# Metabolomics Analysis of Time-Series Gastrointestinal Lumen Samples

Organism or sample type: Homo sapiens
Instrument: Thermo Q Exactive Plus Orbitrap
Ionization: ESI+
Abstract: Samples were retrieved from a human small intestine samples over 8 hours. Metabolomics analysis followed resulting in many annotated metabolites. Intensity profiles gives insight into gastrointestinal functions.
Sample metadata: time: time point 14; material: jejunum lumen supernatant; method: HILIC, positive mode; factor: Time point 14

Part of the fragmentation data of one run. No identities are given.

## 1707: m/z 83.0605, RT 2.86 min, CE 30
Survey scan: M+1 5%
56.0499;2 83.0605;100

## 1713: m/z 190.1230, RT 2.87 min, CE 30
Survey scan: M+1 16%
172.0974;1 190.1230;100

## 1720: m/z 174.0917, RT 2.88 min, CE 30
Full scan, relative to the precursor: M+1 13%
174.0556;1 174.0917;100
174.1261;3

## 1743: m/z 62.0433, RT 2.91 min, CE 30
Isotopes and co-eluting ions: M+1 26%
56.9897;1 62.0432;100

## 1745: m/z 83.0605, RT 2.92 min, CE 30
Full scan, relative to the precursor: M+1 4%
56.0498;2 83.0605;100

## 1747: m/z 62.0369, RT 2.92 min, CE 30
62.0371;64 62.0432;100

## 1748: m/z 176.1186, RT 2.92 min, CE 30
120.0810;3 134.0603;7
176.1211;100

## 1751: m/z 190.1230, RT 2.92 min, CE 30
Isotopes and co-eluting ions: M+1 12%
190.0701;1 190.1231;100

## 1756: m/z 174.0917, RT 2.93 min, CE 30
174.0918;100 174.1273;9

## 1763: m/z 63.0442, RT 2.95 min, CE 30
63.0442;100

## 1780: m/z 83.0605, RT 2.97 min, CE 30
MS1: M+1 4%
56.0499;2 83.0605;100

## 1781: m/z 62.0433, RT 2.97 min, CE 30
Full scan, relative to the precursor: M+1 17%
62.0371;74 62.0432;100

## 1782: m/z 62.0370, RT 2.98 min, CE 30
62.0371;79 62.0432;100

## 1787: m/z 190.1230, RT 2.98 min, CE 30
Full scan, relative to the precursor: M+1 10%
190.0699;1 190.1230;100

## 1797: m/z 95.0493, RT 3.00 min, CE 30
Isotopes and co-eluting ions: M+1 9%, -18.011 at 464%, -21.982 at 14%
67.0546;28 95.0494;100

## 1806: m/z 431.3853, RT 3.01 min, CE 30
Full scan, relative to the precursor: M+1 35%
51.3676;69 60.1795;69
81.0700;100 165.9533;81
254.3689;90

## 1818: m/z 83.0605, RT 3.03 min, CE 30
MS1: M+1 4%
56.0499;2 83.0605;100

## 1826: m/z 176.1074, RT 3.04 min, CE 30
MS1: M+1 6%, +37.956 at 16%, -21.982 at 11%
120.0806;1 176.1066;100

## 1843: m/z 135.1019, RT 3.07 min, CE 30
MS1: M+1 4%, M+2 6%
54.8302;20 66.9854;19
73.0648;23 115.2288;20
135.0997;100

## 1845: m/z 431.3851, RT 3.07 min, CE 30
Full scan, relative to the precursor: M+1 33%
81.0701;100 93.0702;85
95.0856;84 136.0306;72
139.1564;76 147.0444;78
151.1705;78 169.9208;80
356.2781;94 382.4009;71

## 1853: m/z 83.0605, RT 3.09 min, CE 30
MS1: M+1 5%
56.0499;2 83.0605;100

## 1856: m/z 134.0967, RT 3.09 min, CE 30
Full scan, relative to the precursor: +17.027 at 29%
85.8657;1 134.0967;100

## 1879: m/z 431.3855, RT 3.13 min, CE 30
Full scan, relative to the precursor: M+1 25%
81.0697;39 85.0286;100
95.0856;44 108.9578;27
147.0442;62 228.1963;31
390.3644;35

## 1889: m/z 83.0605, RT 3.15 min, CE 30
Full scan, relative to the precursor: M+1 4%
56.0499;2 83.0606;100

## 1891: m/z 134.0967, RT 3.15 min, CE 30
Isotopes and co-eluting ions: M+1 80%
118.0655;1 119.0734;1
132.0816;1 134.0967;100

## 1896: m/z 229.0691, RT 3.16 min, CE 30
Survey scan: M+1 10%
54.0028;4 95.0858;7
96.0890;8 108.0452;8
122.0961;5 150.0914;9
176.1523;9 194.1636;7
229.0688;100

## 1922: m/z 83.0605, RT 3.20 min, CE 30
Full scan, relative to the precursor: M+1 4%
56.0499;2 83.0605;100

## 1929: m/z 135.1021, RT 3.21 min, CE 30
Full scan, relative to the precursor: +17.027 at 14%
73.0648;6 79.9241;7
100.0010;7 135.1003;100

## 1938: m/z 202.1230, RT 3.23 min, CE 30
143.0706;100 202.1232;47

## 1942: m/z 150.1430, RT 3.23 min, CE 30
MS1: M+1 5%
60.0811;8 91.0693;100
150.1429;26

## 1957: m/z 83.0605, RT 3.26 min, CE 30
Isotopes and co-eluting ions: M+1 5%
56.0499;2 83.0605;100

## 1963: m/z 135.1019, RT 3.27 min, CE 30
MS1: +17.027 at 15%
65.1347;55 70.1763;48
73.0651;100 88.8534;55
98.6436;54 135.1001;83

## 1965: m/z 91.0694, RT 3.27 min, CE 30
63.1354;1 88.4411;1
89.5304;1 91.0693;100

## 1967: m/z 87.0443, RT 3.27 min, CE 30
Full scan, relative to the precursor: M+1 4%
73.7978;2 87.0443;100

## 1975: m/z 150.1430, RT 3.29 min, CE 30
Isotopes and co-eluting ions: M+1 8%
60.0811;8 91.0694;100
150.1431;29

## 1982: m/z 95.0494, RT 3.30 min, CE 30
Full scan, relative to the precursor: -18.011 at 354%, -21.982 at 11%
67.0544;23 95.0494;100

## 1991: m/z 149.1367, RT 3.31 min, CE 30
90.0630;100 91.0694;58
105.0334;16 121.0286;8
149.1368;10

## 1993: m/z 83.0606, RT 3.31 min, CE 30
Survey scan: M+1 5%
56.0499;2 83.0605;100

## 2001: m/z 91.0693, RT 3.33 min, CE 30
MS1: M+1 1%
91.0694;100

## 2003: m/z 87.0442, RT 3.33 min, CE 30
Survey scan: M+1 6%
87.0442;100

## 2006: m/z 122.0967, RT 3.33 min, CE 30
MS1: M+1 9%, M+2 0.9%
107.0732;10 122.0966;100

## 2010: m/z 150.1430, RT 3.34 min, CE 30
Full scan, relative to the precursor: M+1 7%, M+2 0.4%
60.0811;9 91.0693;100
150.1430;27

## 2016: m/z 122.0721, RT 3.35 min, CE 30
107.0732;100

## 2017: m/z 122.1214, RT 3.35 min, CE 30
107.0731;100 122.1184;8
122.1225;6

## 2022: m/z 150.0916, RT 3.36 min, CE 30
60.0811;9 91.0694;100

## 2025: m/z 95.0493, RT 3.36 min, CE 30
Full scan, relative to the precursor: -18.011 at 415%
67.0544;32 95.0494;100

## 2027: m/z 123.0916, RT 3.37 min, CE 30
82.0654;7 107.0735;14
108.0766;100

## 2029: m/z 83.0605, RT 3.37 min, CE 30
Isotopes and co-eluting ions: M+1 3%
56.0499;2 83.0605;100

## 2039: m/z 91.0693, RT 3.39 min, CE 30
55.1764;1 65.0980;1
76.8970;1 91.0693;100

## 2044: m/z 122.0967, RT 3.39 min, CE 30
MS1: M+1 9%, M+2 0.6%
107.0732;11 122.0966;100

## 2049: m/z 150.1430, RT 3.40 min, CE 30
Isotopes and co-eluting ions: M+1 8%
60.0811;8 91.0693;100
150.1430;28

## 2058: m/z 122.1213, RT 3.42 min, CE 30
107.0732;100 122.1241;9

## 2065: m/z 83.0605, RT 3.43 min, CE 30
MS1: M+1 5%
56.0499;2 83.0605;100

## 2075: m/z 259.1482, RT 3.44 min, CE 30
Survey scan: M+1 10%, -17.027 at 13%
100.0757;95 109.8742;16
117.9026;15 214.1086;18
259.1464;100

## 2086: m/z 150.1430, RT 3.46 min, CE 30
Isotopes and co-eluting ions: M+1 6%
60.0811;8 91.0694;100
150.1431;27

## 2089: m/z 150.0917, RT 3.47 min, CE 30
60.0811;9 91.0694;100
150.0917;16

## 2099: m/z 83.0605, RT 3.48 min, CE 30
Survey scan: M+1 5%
56.0499;2 83.0605;100

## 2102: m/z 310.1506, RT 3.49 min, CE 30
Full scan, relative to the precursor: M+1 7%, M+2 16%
57.0702;100 97.1010;90
262.0520;96

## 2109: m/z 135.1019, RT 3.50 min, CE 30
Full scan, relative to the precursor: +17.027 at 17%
57.3484;57 58.3115;73
63.8813;67 81.4867;66
83.6872;72 91.2764;74
111.8214;73 133.0761;100

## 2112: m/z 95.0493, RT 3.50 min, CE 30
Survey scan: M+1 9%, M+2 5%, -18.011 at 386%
67.0545;21 95.0494;100
